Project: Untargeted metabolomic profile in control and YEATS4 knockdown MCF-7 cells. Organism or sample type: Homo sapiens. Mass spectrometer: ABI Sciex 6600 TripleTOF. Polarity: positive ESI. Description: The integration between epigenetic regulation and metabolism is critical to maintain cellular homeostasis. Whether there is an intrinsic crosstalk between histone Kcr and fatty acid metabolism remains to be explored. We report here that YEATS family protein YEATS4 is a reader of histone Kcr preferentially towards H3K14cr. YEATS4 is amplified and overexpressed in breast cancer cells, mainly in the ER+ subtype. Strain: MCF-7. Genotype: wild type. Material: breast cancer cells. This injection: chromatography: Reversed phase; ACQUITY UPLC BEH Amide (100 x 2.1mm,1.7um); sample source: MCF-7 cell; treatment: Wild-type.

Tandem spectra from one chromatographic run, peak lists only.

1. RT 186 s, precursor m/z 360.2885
283.1952 : 136
242.0016 : 136
221.8033 : 68
214.9728 : 68
204.1383 : 68
181.1585 : 68
178.0958 : 68
164.8878 : 68
163.1546 : 68
150.8825 : 68
145.0550 : 68
144.1087 : 68
134.0858 : 68
132.1191 : 68
116.0575 : 68
85.0290 : 1000
72.0808 : 68
60.0849 : 136

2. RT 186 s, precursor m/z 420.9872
379.9932 : 250
376.2766 : 250
362.9327 : 250
361.0983 : 250
360.3083 : 500
344.2506 : 250
338.9854 : 500
323.6508 : 250
275.8504 : 250
271.2458 : 250
262.9864 : 250
256.9770 : 1000
252.1494 : 250
250.2762 : 250
233.1681 : 250
215.7524 : 250
180.9807 : 500
104.9946 : 750

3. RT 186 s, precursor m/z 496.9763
463.2147 : 250
432.9846 : 250
417.0932 : 250
414.9805 : 500
401.3552 : 250
394.9336 : 500
389.3121 : 250
376.2411 : 250
344.9263 : 250
340.2079 : 250
338.9958 : 500
328.2305 : 250
325.1087 : 250
256.9815 : 1000
186.0179 : 250
185.0550 : 250
146.0826 : 250
104.1108 : 250

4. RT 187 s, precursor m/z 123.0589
123.0609 : 177
106.0282 : 106
105.0263 : 35
96.0480 : 106
95.0671 : 35
82.0541 : 71
81.0452 : 35
80.0500 : 1000
79.0460 : 71
78.0347 : 448
56.0629 : 30
53.0395 : 142
52.0260 : 30
49.0255 : 30
44.9382 : 30
44.0150 : 30
42.0351 : 575
41.0289 : 71

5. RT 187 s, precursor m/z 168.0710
151.0569 : 59
150.0585 : 1000
123.0703 : 59
122.0667 : 148
106.0658 : 118
95.0466 : 59
94.0667 : 559
81.0363 : 59
80.0513 : 89
79.0535 : 59
78.0446 : 30
77.0397 : 59
67.0553 : 181
65.0383 : 30
53.0436 : 30
48.9242 : 30
45.0353 : 224
41.0379 : 30

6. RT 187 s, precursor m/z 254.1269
254.1261 : 1000
213.0936 : 85
212.0793 : 85
166.9969 : 28
166.0792 : 28
162.1365 : 28
157.0695 : 28
140.0798 : 28
128.0670 : 28
126.0930 : 28
124.0967 : 28
123.0376 : 28
115.0589 : 28
114.0781 : 28
98.9776 : 562
87.0469 : 28
71.9853 : 28
50.0224 : 28

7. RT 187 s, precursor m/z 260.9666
254.1305 : 378
225.7430 : 189
212.0956 : 189
200.9343 : 189
174.1994 : 162
169.0482 : 189
158.9385 : 378
158.0274 : 189
154.9316 : 189
143.0747 : 189
141.0479 : 378
130.0403 : 189
111.0558 : 189
99.9868 : 189
99.1062 : 189
98.9776 : 1000
75.0215 : 189
74.0496 : 189

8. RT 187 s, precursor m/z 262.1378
233.2068 : 667
202.1073 : 1000
184.1042 : 667
142.0963 : 667
130.0916 : 667
119.9873 : 333
116.0530 : 333
114.0946 : 333
102.9739 : 667
100.0458 : 333
98.9790 : 333
98.0291 : 667
95.0507 : 1000
90.0581 : 333
85.0691 : 667
70.0314 : 333
49.0314 : 333
41.9058 : 333

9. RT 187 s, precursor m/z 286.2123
286.2115 : 35
125.0976 : 35
97.1018 : 35
85.0315 : 1000
60.0827 : 35
57.0341 : 35

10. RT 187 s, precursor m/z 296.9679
266.0057 : 91
265.0347 : 181
255.9395 : 91
223.8046 : 91
214.9645 : 1000
196.9559 : 272
172.9496 : 181
169.0938 : 91
156.8441 : 91
154.9438 : 181
149.0256 : 91
148.0886 : 91
145.1752 : 91
139.0554 : 91
101.0647 : 91
98.9762 : 181
85.0328 : 181
62.9819 : 91

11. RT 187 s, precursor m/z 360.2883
360.2870 : 483
283.2070 : 116
214.9645 : 116
163.8176 : 58
163.1528 : 58
154.9386 : 58
145.0618 : 116
125.0174 : 58
116.0530 : 58
111.0602 : 58
105.0277 : 58
97.0658 : 58
85.0290 : 1000
83.0860 : 174
75.1067 : 58
72.0820 : 58
66.0623 : 58
60.0805 : 174

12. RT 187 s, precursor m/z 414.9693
360.2923 : 183
332.9603 : 92
332.8398 : 92
313.9701 : 92
312.9424 : 92
288.8829 : 92
274.9851 : 92
260.9778 : 183
257.2948 : 92
256.9725 : 1000
247.8343 : 92
214.9625 : 92
201.1973 : 92
183.8830 : 92
145.0770 : 92
140.0216 : 92
85.0328 : 92
77.9317 : 92

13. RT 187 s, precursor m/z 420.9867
417.0558 : 190
403.0294 : 380
376.2820 : 380
342.9481 : 190
338.9751 : 570
284.2509 : 190
275.8667 : 190
267.7758 : 163
266.8430 : 163
266.1386 : 163
264.0861 : 163
263.8235 : 163
262.9955 : 190
256.9748 : 1000
180.9807 : 380
106.9883 : 190
105.0003 : 380
75.0921 : 190

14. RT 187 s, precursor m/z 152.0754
152.0744 : 552
124.0828 : 77
119.0670 : 77
108.0815 : 494
107.0757 : 116
106.0688 : 77
93.0622 : 116
92.0536 : 1000
79.0573 : 77
77.0435 : 77
69.9879 : 39
67.0588 : 39
65.0429 : 155
59.0480 : 39
54.9875 : 77
54.0360 : 39
46.0282 : 39
41.0397 : 77

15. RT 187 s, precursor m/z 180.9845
98.9791 : 1000
71.9532 : 54
54.9864 : 80

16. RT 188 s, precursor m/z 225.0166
207.1575 : 35
124.0342 : 53
116.9876 : 35
111.0085 : 71
105.0350 : 35
101.9540 : 130
101.0097 : 132
98.9791 : 1000
96.0867 : 53
83.0002 : 182
71.9544 : 35
70.0702 : 35
56.9662 : 35
54.9843 : 88
44.9835 : 35

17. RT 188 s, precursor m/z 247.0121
201.1477 : 250
188.0746 : 500
187.1218 : 250
153.9693 : 250
148.0614 : 250
146.0606 : 750
144.0751 : 250
136.0639 : 1000
121.0628 : 500
118.0372 : 250
111.0100 : 250
103.9905 : 250
101.9555 : 250
83.0028 : 250
65.9790 : 250
56.9514 : 250
55.0552 : 250
46.0654 : 500

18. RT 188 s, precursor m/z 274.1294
232.9281 : 215
186.1177 : 215
179.1328 : 108
175.0985 : 108
173.0773 : 431
172.9498 : 108
161.0719 : 108
157.0820 : 431
152.9839 : 108
117.0119 : 108
112.9941 : 108
106.0847 : 215
98.9777 : 1000
95.0878 : 215
93.0731 : 108
83.0642 : 108
72.0856 : 108
57.0713 : 108

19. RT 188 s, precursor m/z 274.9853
256.8038 : 333
231.1106 : 667
212.8702 : 333
193.0429 : 333
190.8971 : 333
187.0930 : 333
174.8959 : 333
174.0828 : 1000
171.9477 : 333
166.0269 : 667
154.9352 : 667
127.0402 : 333
123.9904 : 333
101.0832 : 333
98.9749 : 667
61.0112 : 333
60.0708 : 333
43.0083 : 333

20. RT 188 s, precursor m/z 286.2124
144.1105 : 27
125.1040 : 27
97.1033 : 41
85.0316 : 1000
60.0817 : 54

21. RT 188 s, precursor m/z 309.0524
273.1752 : 195
227.0162 : 97
195.1634 : 97
188.0843 : 97
185.9931 : 195
182.9905 : 97
170.0768 : 195
162.0454 : 97
152.0519 : 97
142.0027 : 195
136.0606 : 97
117.0392 : 97
108.0186 : 97
85.0303 : 195
71.9425 : 97
59.0621 : 1000
50.0413 : 84
42.0342 : 195

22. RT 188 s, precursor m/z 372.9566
358.3319 : 200
315.7059 : 200
266.0976 : 200
260.1704 : 200
256.9727 : 1000
246.1845 : 171
245.8847 : 171
243.7364 : 171
242.1221 : 171
240.8052 : 171
239.1354 : 171
237.0861 : 171
221.9019 : 200
214.9709 : 600
123.0579 : 200
112.9044 : 200
98.9791 : 200
51.0464 : 200

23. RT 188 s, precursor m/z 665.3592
533.3033 : 575
492.3019 : 288
452.9344 : 144
434.2317 : 1000
416.0237 : 144
409.0247 : 144
407.9652 : 144
406.2213 : 144
375.8109 : 144
360.2366 : 144
348.1471 : 144
321.1403 : 288
309.1974 : 144
261.1620 : 144
256.9660 : 144
232.1351 : 144
161.0772 : 144
120.0828 : 431

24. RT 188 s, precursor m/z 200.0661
116.9906 : 29
98.9777 : 1000
71.9508 : 29
54.9843 : 39

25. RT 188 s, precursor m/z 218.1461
211.1064 : 27
157.0785 : 40
148.1007 : 27
147.0610 : 114
146.0725 : 27
145.0822 : 1000
118.0723 : 54
98.9791 : 239
91.0572 : 27
85.0303 : 54
84.0882 : 27
54.9864 : 27
46.0654 : 27

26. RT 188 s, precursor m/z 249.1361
201.1277 : 83
159.1673 : 71
158.0152 : 71
150.0707 : 83
138.0977 : 83
130.8912 : 83
125.0505 : 83
116.9830 : 83
112.9582 : 83
104.0550 : 480
98.9777 : 1000
97.0008 : 83
93.0690 : 83
74.0630 : 83
72.0808 : 966
61.0112 : 165
56.0514 : 331
55.0552 : 165

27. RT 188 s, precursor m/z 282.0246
243.0326 : 80
240.9972 : 240
226.1509 : 80
223.9856 : 80
199.9674 : 80
198.9849 : 80
179.1252 : 80
173.1365 : 80
154.9370 : 80
146.0572 : 80
137.0690 : 80
134.1071 : 80
127.0734 : 80
110.0761 : 160
98.9777 : 1000
86.0807 : 80
73.0758 : 160
59.0513 : 80

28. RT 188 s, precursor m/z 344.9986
328.0856 : 163
285.0787 : 163
282.2290 : 163
279.1962 : 163
263.0276 : 163
260.0186 : 163
256.0926 : 163
218.9495 : 326
212.9973 : 326
210.0887 : 140
209.1832 : 140
199.9933 : 163
199.2050 : 163
136.0705 : 163
119.1023 : 163
104.9961 : 1000
102.9883 : 163
98.9749 : 163

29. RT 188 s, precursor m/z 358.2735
358.2761 : 274
341.1134 : 165
298.0338 : 110
274.9900 : 165
256.9682 : 1000
214.9647 : 165
137.1381 : 110
128.0003 : 55
103.0439 : 110
98.9818 : 165
95.0891 : 165
85.0303 : 962
83.0860 : 55
81.0731 : 110
71.0690 : 55
69.0727 : 55
60.0817 : 165
48.9429 : 55

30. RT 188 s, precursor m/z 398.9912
358.2734 : 272
307.0882 : 136
256.9750 : 1000
240.9601 : 136
236.9325 : 136
215.8455 : 136
214.9544 : 136
197.0587 : 136
196.9541 : 136
186.9066 : 136
129.0566 : 136
98.9763 : 272
85.0303 : 136
84.0818 : 136
83.0514 : 136
82.9311 : 136
59.0599 : 136
40.9488 : 136

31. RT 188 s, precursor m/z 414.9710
354.9930 : 73
331.3597 : 73
320.8935 : 73
313.9952 : 73
312.9353 : 73
290.2942 : 73
280.1151 : 146
274.9993 : 73
270.9244 : 73
261.2415 : 62
260.2520 : 62
256.9795 : 1000
256.1871 : 73
223.9772 : 73
222.7506 : 73
217.1668 : 73
147.0508 : 73
85.0731 : 73

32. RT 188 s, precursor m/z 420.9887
376.2769 : 600
343.9199 : 200
342.9562 : 200
342.1291 : 200
338.9883 : 800
333.1555 : 200
331.2958 : 200
317.3937 : 200
303.0136 : 400
298.9638 : 200
294.8664 : 200
274.9970 : 200
262.9889 : 200
262.0826 : 200
256.9750 : 1000
191.0486 : 200
180.9809 : 400
104.9918 : 600

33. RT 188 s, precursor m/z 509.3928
484.8745 : 200
475.3654 : 200
468.1038 : 200
424.7863 : 200
376.2769 : 200
371.0338 : 200
361.6837 : 200
338.9806 : 200
335.9291 : 200
304.8315 : 200
246.2772 : 200
235.1231 : 200
216.8728 : 200
184.0738 : 1000
176.8005 : 200
163.1547 : 200
86.1028 : 200
67.0979 : 200

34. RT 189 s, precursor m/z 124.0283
111.0083 : 74
101.0138 : 37
83.0014 : 186
81.0590 : 37
80.0537 : 74
79.0385 : 74
61.0309 : 32
59.0371 : 32
58.0179 : 32
55.0458 : 32
54.9415 : 32
53.9843 : 32
51.9145 : 32
44.0421 : 32
42.9889 : 74
42.0360 : 1000
41.9121 : 37
40.0322 : 32

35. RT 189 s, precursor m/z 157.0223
130.0690 : 158
123.0468 : 53
116.9737 : 53
112.0532 : 53
103.0324 : 53
98.9789 : 1000
95.0589 : 53
81.0198 : 53
74.9314 : 969
71.9519 : 291
69.0446 : 53
56.9704 : 105
54.9863 : 211
48.9644 : 45
44.0505 : 45
42.9116 : 45
42.0487 : 45
40.9901 : 45

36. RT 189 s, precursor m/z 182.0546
137.0474 : 78
116.9904 : 52
111.0054 : 104
101.0096 : 52
99.9825 : 804
98.9775 : 1000
97.0519 : 52
86.0623 : 52
83.0014 : 175
80.0537 : 26
72.0688 : 26
71.9555 : 104
68.0532 : 26
58.9540 : 26
56.9672 : 52
56.0513 : 26
54.9853 : 209
42.0341 : 52

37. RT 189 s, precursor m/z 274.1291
256.2699 : 400
173.0752 : 1000
157.0782 : 400
145.0803 : 400
123.0406 : 200
110.8825 : 200
106.0889 : 200
105.9572 : 200
105.0478 : 200
103.1094 : 200
99.9797 : 400
98.9775 : 1000
93.0729 : 200
85.0302 : 800
60.0805 : 200
56.9630 : 200
47.9247 : 200
43.0553 : 400

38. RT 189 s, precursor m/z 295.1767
249.0192 : 200
238.1776 : 200
230.1136 : 200
228.0588 : 200
212.8781 : 200
184.9173 : 200
182.0542 : 200
173.0771 : 600
165.0231 : 200
152.8603 : 200
136.0817 : 1000
119.0592 : 200
98.9775 : 600
86.0988 : 800
81.0616 : 200
69.0632 : 200
57.0574 : 200
44.0477 : 200

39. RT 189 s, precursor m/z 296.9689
267.2102 : 111
265.0231 : 111
246.8550 : 111
224.0610 : 111
214.9603 : 1000
206.8175 : 111
203.0994 : 111
196.9479 : 444
196.1303 : 111
178.9200 : 111
172.9477 : 222
154.9490 : 111
149.0255 : 111
138.9725 : 222
116.0514 : 222
107.0930 : 111
95.0835 : 111
58.0864 : 111

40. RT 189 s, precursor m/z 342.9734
287.7397 : 149
268.7309 : 149
260.9686 : 1000
241.9949 : 298
240.9335 : 149
240.2403 : 149
232.8934 : 149
224.9328 : 149
224.0000 : 149
222.1948 : 149
217.9584 : 149
214.9644 : 298
190.9609 : 298
177.8913 : 149
172.9458 : 298
143.1587 : 149
114.9820 : 149
44.9646 : 149

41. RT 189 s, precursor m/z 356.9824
269.3164 : 500
260.9641 : 500
257.9804 : 1000
256.9746 : 500
254.9465 : 500
242.0014 : 500
214.9582 : 1000
213.9785 : 500
210.0985 : 500
190.9609 : 500
186.9466 : 500
136.1194 : 500
131.0148 : 500
115.9863 : 500
106.0759 : 500
98.9803 : 1000
90.0447 : 500
82.9297 : 500

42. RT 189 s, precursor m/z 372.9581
256.9724 : 1000
214.9664 : 1000
196.9538 : 1000
194.2121 : 500
177.1442 : 500
162.8064 : 500
154.9367 : 1000
136.0670 : 500
123.0562 : 1000
120.0765 : 500
116.9646 : 500
108.0535 : 500
105.9326 : 500
95.0863 : 500
92.0454 : 500
83.0833 : 500
72.0807 : 500
59.0577 : 500

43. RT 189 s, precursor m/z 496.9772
414.9831 : 500
338.9775 : 1000
325.6662 : 250
323.3372 : 250
302.9936 : 250
292.9289 : 500
259.0401 : 250
256.9656 : 750
256.8417 : 250
235.9704 : 250
232.9384 : 250
214.9500 : 250
188.9794 : 250
167.0749 : 250
142.9687 : 250
116.8840 : 250
107.9688 : 250
104.1151 : 500

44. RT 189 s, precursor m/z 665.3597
609.4220 : 667
542.2060 : 333
533.3122 : 667
520.1303 : 333
517.8923 : 333
492.8189 : 333
492.4976 : 333
491.5437 : 333
434.2281 : 1000
414.9173 : 333
360.2227 : 333
336.6502 : 333
321.1448 : 667
226.7449 : 333
225.9541 : 333
220.0527 : 333
120.0842 : 667
86.0988 : 333

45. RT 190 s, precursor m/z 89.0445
72.0485 : 667
69.0387 : 286
64.0132 : 286
63.0253 : 286
62.0894 : 286
61.0133 : 1000
60.0435 : 286
58.9292 : 286
58.0297 : 286
57.8906 : 286
54.9551 : 286
54.0473 : 286
51.0373 : 286
50.0651 : 286
49.9399 : 286
45.9881 : 333
43.0313 : 333
41.0396 : 1000

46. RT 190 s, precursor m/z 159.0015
131.0727 : 65
115.0558 : 65
114.9232 : 65
108.0740 : 65
106.0050 : 65
100.9898 : 65
99.9797 : 130
98.9789 : 1000
82.0452 : 65
76.9312 : 130
71.9531 : 261
61.0155 : 65
56.9672 : 65
54.9905 : 130
47.9179 : 65
45.0136 : 56
44.0048 : 56
41.9595 : 56

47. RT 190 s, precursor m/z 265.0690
223.9832 : 406
217.0940 : 149
196.9716 : 149
178.0807 : 149
177.0769 : 99
147.0608 : 50
144.9229 : 50
144.0411 : 50
141.0177 : 50
136.0637 : 1000
122.0760 : 99
119.0377 : 50
112.9909 : 50
112.0458 : 149
105.9428 : 50
98.9789 : 366
84.0469 : 50
82.0286 : 248

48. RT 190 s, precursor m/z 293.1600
210.8835 : 1000
189.0431 : 500
166.8715 : 1000
153.8593 : 500
150.8911 : 500
149.0341 : 500
144.9957 : 500
142.9166 : 500
140.9927 : 500
136.0670 : 1000
124.9985 : 500
122.0993 : 1000
115.9333 : 500
98.9775 : 1000
84.0855 : 1000
70.9162 : 500
66.9448 : 500
62.0850 : 500

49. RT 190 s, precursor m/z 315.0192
256.9814 : 575
232.9256 : 1000
210.0883 : 115
195.1337 : 115
192.8474 : 115
181.8987 : 115
157.0307 : 115
135.8687 : 115
130.0546 : 115
111.9431 : 115
109.1108 : 115
98.9789 : 345
84.0572 : 115
79.9632 : 115
78.0172 : 115
77.0323 : 115
70.0643 : 115
67.0966 : 115

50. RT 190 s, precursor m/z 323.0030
306.2018 : 49
289.0858 : 25
259.0107 : 49
248.2104 : 25
245.9351 : 25
240.9924 : 1000
237.9477 : 25
232.9277 : 25
222.9265 : 49
221.0921 : 25
205.0307 : 25
190.0609 : 25
178.2308 : 25
160.9397 : 25
144.0850 : 49
104.9960 : 74
98.9775 : 344
73.0769 : 25

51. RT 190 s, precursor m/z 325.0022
252.8572 : 200
242.9950 : 1000
241.9971 : 200
241.0077 : 400
232.7776 : 400
223.9579 : 200
222.0000 : 200
216.9988 : 200
204.9120 : 200
198.9767 : 800
192.0715 : 200
178.8223 : 200
155.8231 : 200
144.0867 : 200
143.8725 : 200
98.9775 : 600
69.0399 : 200
59.0609 : 200

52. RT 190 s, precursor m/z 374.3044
338.2482 : 400
274.9803 : 200
270.9217 : 200
256.9769 : 1000
214.9664 : 200
211.2592 : 200
211.1224 : 200
204.0298 : 200
198.7943 : 200
197.8523 : 200
192.1747 : 200
165.1495 : 200
155.9723 : 200
98.9761 : 200
89.0420 : 200
87.1176 : 200
85.0354 : 400
79.1009 : 200

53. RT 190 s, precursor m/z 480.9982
463.3203 : 500
456.0466 : 500
443.7062 : 500
408.6944 : 500
398.9962 : 500
390.7162 : 500
378.9280 : 500
360.9486 : 500
354.8813 : 500
346.7634 : 500
338.9801 : 1000
324.6576 : 500
301.7277 : 500
262.9589 : 500
256.9769 : 1000
222.8845 : 500
72.0819 : 500
44.9005 : 500

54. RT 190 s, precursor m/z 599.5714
599.5744 : 1000
522.9739 : 130
479.9750 : 130
462.4041 : 130
391.6557 : 112
391.0024 : 112
390.2913 : 112
388.1287 : 112
383.8738 : 112
383.7334 : 112
380.8893 : 112
379.9081 : 112
372.2091 : 112
371.2039 : 112
359.8680 : 130
307.8763 : 130
241.1124 : 130
223.1007 : 130

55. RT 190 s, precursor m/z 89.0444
72.0450 : 333
69.9878 : 286
61.0111 : 1000
58.9994 : 286
57.9955 : 286
56.9312 : 286
56.0166 : 286
55.0573 : 286
51.9328 : 286
50.9691 : 286
49.9101 : 286
48.0512 : 286
46.9981 : 286
45.9043 : 333
44.9797 : 286
43.9274 : 286
43.0341 : 286
42.0369 : 286

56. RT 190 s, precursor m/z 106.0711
102.8613 : 23
100.0754 : 23
92.0117 : 23
89.0433 : 135
77.0298 : 23
64.9986 : 23
61.0122 : 1000
58.0661 : 47
57.0744 : 47
48.0756 : 20
46.9943 : 70
45.9872 : 70
44.9806 : 47
44.0617 : 20
42.9521 : 20
42.0387 : 20
41.0397 : 595
40.9227 : 23

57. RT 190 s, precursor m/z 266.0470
178.0789 : 54
161.0432 : 54
155.1258 : 54
150.0619 : 1000
137.0672 : 107
136.0670 : 161
123.0609 : 54
122.0667 : 54
117.0711 : 107
115.0830 : 54
100.0416 : 386
94.0667 : 54
87.0390 : 54
71.0867 : 54
69.0469 : 54
61.9400 : 54
61.0133 : 54
59.0577 : 54

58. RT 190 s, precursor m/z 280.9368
258.2244 : 347
198.9847 : 1000
194.9355 : 347
165.1695 : 174
156.9691 : 347
152.0795 : 174
151.0327 : 347
150.0344 : 347
149.0325 : 347
136.0687 : 521
100.0416 : 174
98.9846 : 174
96.9509 : 174
94.0463 : 174
61.0408 : 174
57.0734 : 174
42.0205 : 174
40.9614 : 174

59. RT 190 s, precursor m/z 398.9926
338.9777 : 153
335.9571 : 153
320.9435 : 153
312.9126 : 153
273.2423 : 153
261.7458 : 153
258.9769 : 305
256.9702 : 1000
250.0961 : 153
206.8864 : 153
196.0241 : 153
180.9901 : 305
165.7914 : 153
136.8321 : 153
136.0621 : 153
129.0597 : 153
127.8937 : 153
54.9436 : 153

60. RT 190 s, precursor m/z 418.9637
278.9353 : 500
278.7476 : 500
264.1248 : 500
260.9574 : 500
256.9680 : 1000
254.2201 : 500
243.9732 : 500
232.0300 : 500
228.9554 : 500
220.0007 : 500
189.1437 : 500
149.0290 : 1000
90.0260 : 500
85.1093 : 500
80.9465 : 500
71.0844 : 1000
59.0653 : 500
55.9346 : 500

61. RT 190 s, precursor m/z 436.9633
398.2865 : 500
364.3637 : 500
307.1913 : 428
306.3101 : 428
305.9781 : 428
304.9220 : 428
302.2407 : 428
301.8231 : 428
300.3015 : 428
298.9999 : 428
268.8140 : 500
267.1530 : 500
184.8925 : 500
149.0290 : 1000
118.9519 : 500
88.9850 : 500
71.0891 : 1000
59.0588 : 500

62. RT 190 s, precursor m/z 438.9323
352.9303 : 1000
334.3387 : 500
326.8443 : 500
321.9641 : 500
319.2011 : 500
312.9325 : 1000
311.6683 : 500
308.2884 : 500
298.2543 : 500
295.9797 : 500
248.1729 : 500
220.9794 : 500
212.8823 : 500
209.7952 : 500
184.0717 : 500
148.1143 : 500
145.1041 : 500
56.9524 : 500

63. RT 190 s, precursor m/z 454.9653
372.9661 : 500
372.8250 : 500
369.8920 : 500
354.8921 : 500
336.9160 : 500
331.7663 : 500
328.8647 : 500
312.9200 : 1000
296.9694 : 500
295.9700 : 500
275.1575 : 500
254.0073 : 500
246.9545 : 500
205.0610 : 500
197.2262 : 500
168.8198 : 500
153.9919 : 500
79.8753 : 500

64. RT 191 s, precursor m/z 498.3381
461.2718 : 500
454.9341 : 500
438.9767 : 500
415.9831 : 500
402.0875 : 500
372.9308 : 500
357.3107 : 500
354.9344 : 500
351.2057 : 500
308.9130 : 500
262.9955 : 500
256.9792 : 1000
205.8224 : 500
200.2455 : 500
184.9326 : 500
128.9719 : 500
103.0424 : 500
44.0514 : 500

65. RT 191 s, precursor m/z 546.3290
487.7252 : 1000
479.2028 : 1000
464.0287 : 1000
446.9153 : 1000
427.3096 : 1000
409.3540 : 1000
393.1286 : 1000
385.2548 : 1000
370.6762 : 1000
338.1941 : 857
337.1301 : 857
311.2566 : 1000
295.1364 : 1000
257.0581 : 1000
183.8163 : 1000
178.9201 : 1000
138.9742 : 1000
103.0738 : 1000

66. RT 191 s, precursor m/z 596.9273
552.9435 : 1000
476.0270 : 500
470.9323 : 500
457.0768 : 500
406.6799 : 500
338.9207 : 500
331.3773 : 500
320.3119 : 500
319.3016 : 500
290.3514 : 500
250.0716 : 500
247.7347 : 500
187.9935 : 500
165.0683 : 500
164.1073 : 500
144.9535 : 500
102.1257 : 500
53.9874 : 500

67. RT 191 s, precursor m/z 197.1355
182.9618 : 1000
164.1416 : 1000
152.9281 : 1000
134.8811 : 857
132.0803 : 1000
114.9519 : 1000
97.0755 : 1000
93.0554 : 1000
86.9381 : 1000
85.0302 : 1000
83.0642 : 1000
72.9412 : 1000
70.9600 : 1000
57.9858 : 1000
54.9426 : 1000
46.0091 : 1000
43.9554 : 857
42.0305 : 857

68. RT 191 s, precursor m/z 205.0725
122.9316 : 51
116.0181 : 51
112.9581 : 51
103.0053 : 51
102.0405 : 330
86.9918 : 51
86.0780 : 51
85.0121 : 1000
74.0593 : 102
73.9263 : 51
69.0458 : 51
65.9744 : 51
60.0315 : 51
58.9961 : 203
58.0640 : 51
56.0503 : 203
44.0523 : 102
43.0433 : 51

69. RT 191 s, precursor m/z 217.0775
148.8489 : 69
133.0787 : 69
126.0945 : 69
122.1149 : 69
111.0573 : 69
102.0419 : 69
98.9762 : 1000
96.9814 : 69
89.0433 : 69
84.9991 : 69
83.0501 : 138
82.9285 : 69
76.9238 : 69
74.9351 : 208
73.0288 : 69
70.0561 : 69
54.9864 : 69
45.0344 : 69

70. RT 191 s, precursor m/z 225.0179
143.0545 : 245
124.0279 : 750
111.0069 : 860
105.0349 : 245
101.9525 : 982
101.0082 : 1000
98.0416 : 122
96.0866 : 245
84.9978 : 122
83.9761 : 122
83.0027 : 612
82.0694 : 122
81.0300 : 122
72.0843 : 367
70.0702 : 245
57.0723 : 122
55.0541 : 122
42.0651 : 122

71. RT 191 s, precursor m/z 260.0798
158.9261 : 28
157.0519 : 42
112.0220 : 28
99.9868 : 28
98.9790 : 1000
76.0230 : 28
54.9864 : 28

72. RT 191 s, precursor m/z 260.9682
216.0476 : 145
195.1043 : 145
158.0379 : 145
146.9433 : 145
141.0412 : 291
139.8886 : 145
130.0370 : 291
112.0339 : 145
102.9711 : 582
101.9383 : 145
99.9826 : 291
98.9762 : 1000
77.0446 : 145
76.0242 : 145
71.9508 : 145
59.0598 : 291
54.9895 : 145
50.9691 : 145

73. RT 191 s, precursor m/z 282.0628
270.0274 : 133
241.0013 : 133
199.9811 : 133
152.0379 : 67
151.0345 : 67
150.0309 : 67
136.0638 : 133
134.8583 : 67
120.0843 : 133
118.0738 : 67
101.0859 : 67
98.9776 : 1000
93.9523 : 67
88.0515 : 67
78.9873 : 67
72.0271 : 67
54.9166 : 67
43.9237 : 67

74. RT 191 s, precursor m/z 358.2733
358.2704 : 74
294.9337 : 49
281.1884 : 49
274.9734 : 49
256.9770 : 1000
214.9727 : 74
196.9480 : 49
154.9333 : 25
145.0567 : 49
144.1036 : 25
137.1380 : 25
136.0621 : 49
131.1484 : 25
98.9776 : 178
95.0973 : 25
85.0315 : 193
81.0743 : 25
60.0849 : 49
